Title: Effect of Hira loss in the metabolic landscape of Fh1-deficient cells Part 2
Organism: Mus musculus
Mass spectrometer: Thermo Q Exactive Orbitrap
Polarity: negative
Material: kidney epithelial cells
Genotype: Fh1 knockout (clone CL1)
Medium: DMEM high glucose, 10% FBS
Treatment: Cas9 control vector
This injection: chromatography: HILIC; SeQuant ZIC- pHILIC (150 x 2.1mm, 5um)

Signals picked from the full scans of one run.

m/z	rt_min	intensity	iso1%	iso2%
259.023	11.83	1.9e5	-	-
839.146	11.83	1.4e5	-	-
365.049	11.83	1.3e5	-	-
223.134	11.83	1.1e5	-	-
205.160	11.83	1.1e5	-	-
644.029	11.83	8.9e4	-	-
484.099	11.83	8.6e4	-	-
508.987	11.85	8.9e5	-	-
268.916	11.85	8.4e5	12	-
483.043	11.85	5.9e5	-	-
317.028	11.85	3.8e5	-	-
371.015	11.85	3.5e5	-	-
416.967	11.85	2.4e5	-	-
248.957	11.85	2.2e5	-	-
789.141	11.85	1.7e5	-	-
380.945	11.85	1.7e5	-	-
136.040	11.85	8.6e4	-	-
326.935	11.85	7.9e4	-	-
776.075	11.87	4.4e5	15	-
266.958	11.87	3.1e5	-	-
380.027	11.87	1.5e5	-	-
177.092	11.87	1.3e5	-	-
798.055	11.87	9.9e4	-	-
103.004	11.89	3.8e5	-	-
74.025	11.89	2.8e5	-	-
684.053	11.89	2.2e5	-	-
151.522	11.89	2.1e5	-	-
517.113	11.89	1.3e5	-	-
412.075	11.89	1.1e5	-	-
137.024	11.89	9.9e4	-	-
817.113	11.92	2.2e5	35	-
839.094	11.92	1.7e5	47	-
243.028	11.92	1.7e5	-	-
192.018	11.92	1.5e5	-	-
817.162	11.92	1.3e5	-	-
232.010	11.92	1.2e5	-	-
219.167	11.92	9.6e4	-	-
421.065	11.92	8.5e4	-	-
158.925	11.92	8.3e4	-	-
149.044	11.92	7.5e4	-	-
134.895	11.94	4.2e5	-	-
194.906	11.94	3.2e5	-	-
196.895	11.94	8.7e4	-	-
617.060	11.94	7.9e4	-	-
726.034	11.96	1.7e5	-	-
90.971	11.96	1.6e5	-	-
315.013	11.98	2.5e5	-	-
650.040	11.98	1.4e5	-	-
322.045	11.98	1.1e5	-	-
399.010	12.00	2.6e5	-	-
194.997	12.00	1.4e5	-	-
109.041	12.00	1.4e5	-	-
709.176	12.00	1.1e5	-	-
635.122	12.00	9.7e4	-	-
94.993	12.00	8.7e4	-	-
230.126	12.00	8.1e4	-	-
375.034	12.02	2.1e5	-	-
172.025	12.02	1.6e5	-	-
260.089	12.04	6.0e5	9	-
85.030	12.04	4.8e5	-	-
233.078	12.04	4.8e5	10	-
536.096	12.04	2.7e5	20	-
306.990	12.04	1.9e5	-	-
195.051	12.04	1.5e5	-	-
149.097	12.04	1.0e5	-	-
166.996	12.04	8.3e4	-	-
191.020	12.06	9.4e5	-	-
347.040	12.06	4.9e5	-	-
140.012	12.06	3.2e5	-	-
448.005	12.06	2.7e5	-	-
459.032	12.06	2.6e5	-	-
219.164	12.06	1.2e5	-	-
733.106	12.06	1.1e5	-	-
93.019	12.06	9.8e4	-	-
266.088	12.06	8.8e4	-	-
259.023	12.08	1.8e5	-	-
328.938	12.08	1.5e5	-	-
545.982	12.08	1.2e5	-	-
146.046	12.10	7.9e5	-	-
200.986	12.10	6.4e5	-	-
183.082	12.10	2.2e5	-	-
180.067	12.10	7.4e4	-	-
231.027	12.12	3.6e5	-	-
494.001	12.12	1.7e5	-	-
329.004	12.12	1.7e5	-	-
120.045	12.12	1.1e5	-	-
138.020	12.15	8.7e5	-	-
415.846	12.15	1.7e5	-	-
194.919	12.17	6.4e5	-	-
431.036	12.17	5.1e5	-	-
406.034	12.17	3.8e5	-	-
80.965	12.17	3.6e5	-	-
176.912	12.17	3.5e5	-	-
194.930	12.17	3.4e5	-	-
398.886	12.17	2.4e5	-	-
176.962	12.17	2.0e5	-	-
405.056	12.17	1.2e5	-	-
392.905	12.19	4.8e5	-	-
216.928	12.21	8.8e5	-	-
782.809	12.21	6.7e5	-	-
